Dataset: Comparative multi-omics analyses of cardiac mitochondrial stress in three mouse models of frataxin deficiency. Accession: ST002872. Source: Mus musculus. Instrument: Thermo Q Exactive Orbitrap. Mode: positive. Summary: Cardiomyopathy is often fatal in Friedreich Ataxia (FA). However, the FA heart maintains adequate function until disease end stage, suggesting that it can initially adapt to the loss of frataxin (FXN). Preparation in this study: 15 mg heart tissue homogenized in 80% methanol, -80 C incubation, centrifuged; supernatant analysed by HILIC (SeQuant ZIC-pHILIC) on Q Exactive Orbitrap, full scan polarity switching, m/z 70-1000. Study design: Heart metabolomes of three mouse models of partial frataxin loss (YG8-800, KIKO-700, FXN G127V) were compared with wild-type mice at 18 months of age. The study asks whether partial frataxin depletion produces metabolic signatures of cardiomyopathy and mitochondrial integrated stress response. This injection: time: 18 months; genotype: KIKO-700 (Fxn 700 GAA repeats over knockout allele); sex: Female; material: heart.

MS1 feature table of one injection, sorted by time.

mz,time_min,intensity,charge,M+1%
115.063,6.99,8.4e4,-,-
293.128,6.99,7.3e4,-,-
179.126,6.99,7.0e4,-,-
132.097,6.99,6.8e4,-,-
271.097,7.01,2.5e5,-,-
277.101,7.01,2.4e5,-,-
184.064,7.01,1.8e5,-,-
342.170,7.01,1.4e5,-,-
302.091,7.01,1.0e5,-,-
236.075,7.01,7.5e4,-,-
195.123,7.01,7.4e4,-,-
167.031,7.03,2.5e5,-,-
242.079,7.03,1.6e5,-,-
100.112,7.03,1.3e5,-,-
364.152,7.03,1.2e5,-,-
286.113,7.03,1.1e5,-,-
334.054,7.03,9.4e4,-,-
323.040,7.03,8.1e4,-,-
98.975,7.03,8.0e4,-,-
183.024,7.03,5.9e4,-,-
102.034,7.03,2.9e4,-,-
187.069,7.05,8.6e4,-,-
758.220,7.05,6.6e4,-,-
182.048,7.07,3.0e5,-,-
392.287,7.07,9.6e4,-,-
193.155,7.09,2.1e5,-,-
199.001,7.09,8.3e4,-,-
133.099,7.09,5.0e4,-,-
313.052,7.11,2.1e5,-,-
204.156,7.11,1.4e5,-,-
134.027,7.11,6.1e4,-,-
191.150,7.11,5.8e4,-,-
349.028,7.11,5.4e4,-,-
157.097,7.11,2.9e4,-,-
137.039,7.13,1.8e5,-,-
346.234,7.13,1.4e5,-,-
118.079,7.13,9.5e4,-,-
84.057,7.13,6.4e4,-,-
176.107,7.13,5.3e4,-,-
137.040,7.15,2.6e5,-,-
118.081,7.15,2.0e5,-,-
257.081,7.15,9.7e4,-,-
209.092,7.15,7.6e4,-,-
154.053,7.15,7.5e4,-,-
393.107,7.15,7.3e4,-,-
137.036,7.15,4.4e4,-,-
635.137,7.17,2.1e5,-,-
449.059,7.17,1.6e5,-,-
159.027,7.17,1.6e5,-,-
197.136,7.17,1.6e5,-,-
303.192,7.17,1.3e5,-,-
367.056,7.17,1.3e5,-,-
581.133,7.17,1.1e5,-,-
250.213,7.17,6.7e4,-,-
264.082,7.17,6.6e4,-,-
177.136,7.17,5.9e4,-,-
340.068,7.17,5.4e4,-,-
158.118,7.17,4.6e4,-,-
241.103,7.17,4.3e4,-,-
119.083,7.19,2.8e5,-,-
526.146,7.19,2.1e5,1,19
299.091,7.19,1.9e5,-,-
156.042,7.19,1.7e5,-,-
269.073,7.19,1.4e5,-,-
619.160,7.19,1.3e5,1,36
124.076,7.19,1.1e5,-,-
283.114,7.19,1.0e5,-,-
794.226,7.19,9.3e4,1,47
532.162,7.19,8.3e4,-,-
120.056,7.19,7.4e4,-,-
364.245,7.19,7.1e4,-,-
167.082,7.19,6.3e4,-,-
657.118,7.19,5.0e4,-,-
185.092,7.19,4.9e4,-,-
843.194,7.19,4.1e4,-,-
480.176,7.19,4.0e4,-,-
133.134,7.21,3.1e5,-,-
184.097,7.21,1.6e5,-,-
556.143,7.21,8.2e4,-,-
228.233,7.21,7.6e4,-,-
333.109,7.21,7.6e4,-,-
409.086,7.21,6.0e4,-,-
181.095,7.21,5.3e4,-,-
221.092,7.21,5.1e4,-,-
324.090,7.21,3.8e4,-,-
311.127,7.24,2.3e5,-,-
575.125,7.24,1.7e5,1,25
433.082,7.24,1.1e5,-,-
477.175,7.24,7.4e4,-,-
690.183,7.24,6.7e4,-,-
636.140,7.24,6.6e4,-,-
372.152,7.24,6.6e4,-,-
221.116,7.24,3.9e4,-,-
202.108,7.26,2.7e5,1,17
270.085,7.26,2.4e5,-,-
152.107,7.26,2.3e5,-,-
392.105,7.26,2.2e5,-,-
510.182,7.26,1.6e5,-,-
160.062,7.26,1.4e5,-,-
119.035,7.26,1.2e5,-,-
314.145,7.26,1.0e5,-,-
390.162,7.26,9.8e4,-,-
309.042,7.26,9.2e4,-,-
328.138,7.26,8.4e4,-,-
231.159,7.26,8.3e4,-,-
292.067,7.26,8.3e4,-,-
181.064,7.26,7.7e4,-,-
778.248,7.26,7.4e4,-,-
122.547,7.26,7.2e4,-,-
157.134,7.26,7.1e4,-,-
215.158,7.26,6.5e4,-,-
502.158,7.26,4.6e4,-,-
229.139,7.26,4.4e4,-,-
190.050,7.26,4.3e4,-,-
610.184,7.26,3.9e4,-,-
113.035,7.26,3.9e4,-,-
816.207,7.26,3.9e4,-,-
420.332,7.26,3.8e4,-,-
243.134,7.26,3.7e4,-,-
745.255,7.26,3.7e4,-,-
332.164,7.28,1.4e5,1,15
365.228,7.28,8.2e4,-,-
164.144,7.28,5.4e4,-,-
401.153,7.28,4.9e4,-,-
141.005,7.28,4.6e4,-,-
510.166,7.30,8.1e4,-,-
351.078,7.30,6.6e4,-,-
139.053,7.30,4.8e4,-,-
288.192,7.30,3.1e4,-,-
136.076,7.32,3.1e5,-,-
248.139,7.32,1.7e5,-,-
195.122,7.32,6.2e4,-,-
174.124,7.32,5.0e4,-,-
203.103,7.32,4.4e4,-,-
154.086,7.32,3.8e4,-,-
382.147,7.32,3.2e4,-,-
276.040,7.32,3.0e4,-,-
200.055,7.32,3.0e4,-,-
172.116,7.32,3.0e4,-,-
249.147,7.34,1.6e5,-,-
427.077,7.34,7.5e4,-,-
400.183,7.34,6.3e4,-,-
154.072,7.34,6.1e4,-,-
153.110,7.34,2.6e4,-,-
133.072,7.36,3.2e5,-,-
270.131,7.36,1.4e5,-,-
190.155,7.36,9.4e4,-,-
166.107,7.36,5.9e4,-,-
288.228,7.36,5.0e4,-,-
133.099,7.36,4.6e4,-,-
168.123,7.36,4.3e4,-,-
224.128,7.36,4.3e4,-,-
189.076,7.36,4.1e4,-,-
90.066,7.36,3.9e4,-,-
255.091,7.36,3.9e4,-,-
176.119,7.36,3.8e4,-,-
200.997,7.36,3.6e4,-,-
685.203,7.36,3.0e4,-,-
255.119,7.38,1.4e5,-,-
108.081,7.38,6.7e4,-,-
161.092,7.38,5.0e4,-,-
134.106,7.38,3.9e4,-,-
260.063,7.38,3.8e4,-,-
122.060,7.38,3.6e4,-,-
307.063,7.38,3.6e4,-,-
411.057,7.38,3.4e4,-,-
114.128,7.38,2.9e4,-,-
430.157,7.40,1.3e5,1,23
376.047,7.40,6.9e4,-,-
132.107,7.40,6.3e4,-,-
179.103,7.40,4.4e4,-,-
96.064,7.40,4.3e4,-,-
196.081,7.40,4.1e4,-,-
172.170,7.40,3.7e4,-,-
178.050,7.40,3.2e4,-,-
504.155,7.40,2.8e4,-,-
191.081,7.40,2.7e4,-,-
294.155,7.42,2.6e5,-,-
171.028,7.42,1.2e5,-,-
271.097,7.42,1.1e5,-,-
293.079,7.42,9.4e4,-,-
132.097,7.42,6.4e4,-,-
176.066,7.42,6.1e4,-,-
156.051,7.42,5.9e4,-,-
440.312,7.42,5.0e4,-,-
334.055,7.42,4.8e4,-,-
224.051,7.42,3.2e4,-,-
212.074,7.42,2.9e4,-,-
348.070,7.42,2.8e4,-,-
272.067,7.42,2.7e4,-,-
277.101,7.44,9.9e4,-,-
263.031,7.44,4.5e4,-,-
146.980,7.44,3.1e4,-,-
207.081,7.47,8.2e4,-,-
162.076,7.47,7.5e4,-,-
730.167,7.47,5.5e4,-,-
198.110,7.47,3.9e4,-,-
212.104,7.47,3.9e4,-,-
318.077,7.47,3.7e4,-,-
101.107,7.47,3.1e4,-,-
